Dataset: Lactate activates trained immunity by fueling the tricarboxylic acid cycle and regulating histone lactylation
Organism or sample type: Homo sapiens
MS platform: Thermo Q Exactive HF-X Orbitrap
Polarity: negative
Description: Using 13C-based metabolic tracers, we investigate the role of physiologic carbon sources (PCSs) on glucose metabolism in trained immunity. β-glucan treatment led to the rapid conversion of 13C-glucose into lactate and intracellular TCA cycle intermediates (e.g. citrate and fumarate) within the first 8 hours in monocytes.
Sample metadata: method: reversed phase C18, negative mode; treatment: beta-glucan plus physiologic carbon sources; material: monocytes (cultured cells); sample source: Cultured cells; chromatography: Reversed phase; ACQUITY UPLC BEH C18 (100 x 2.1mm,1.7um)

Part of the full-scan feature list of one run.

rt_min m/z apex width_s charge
2.18 210.932 3.1e4 26 -
2.18 449.024 2.4e4 8 -
2.18 550.164 2.9e4 8 1
2.18 103.004 1.4e4 11 -
2.21 190.054 9.4e4 2 -
2.21 318.061 1.9e4 6 -
2.21 236.060 1.3e4 10 -
2.22 208.935 9.0e4 36 -
2.22 198.954 2.3e4 42 -
2.22 145.051 1.7e4 4 -
2.22 250.039 1.6e4 9 -
2.22 214.949 1.1e4 11 -
2.22 270.975 1.4e4 19 -
2.23 190.054 9.3e4 3 -
2.25 76.970 1.5e4 113 -
2.26 154.947 7.5e4 3 -
2.28 203.050 4.1e4 9 -
2.28 156.937 3.0e4 9 -
2.28 212.916 2.0e4 17 -
2.29 154.947 7.2e4 41 -
2.29 122.025 6.1e4 4 -
2.29 240.911 5.8e4 16 -
2.29 173.958 3.1e4 51 -
2.29 194.911 2.6e4 10 -
2.30 94.981 1.1e5 40 -
2.30 151.026 5.5e4 5 -
2.30 238.870 8.7e4 133 -
2.30 140.986 4.8e4 7 -
2.30 169.062 1.2e4 13 -
2.32 288.986 1.1e4 40 -
2.32 196.894 1.0e4 13 -
2.33 112.986 6.6e4 4 -
2.33 336.898 2.2e4 16 1
2.33 124.007 1.1e5 15 -
2.33 232.924 1.7e4 22 -
2.34 204.034 5.8e4 14 1
2.34 135.031 2.6e4 4 -
2.34 112.937 1.6e4 19 -
2.34 145.051 1.6e4 6 -
2.34 304.914 1.1e4 11 -
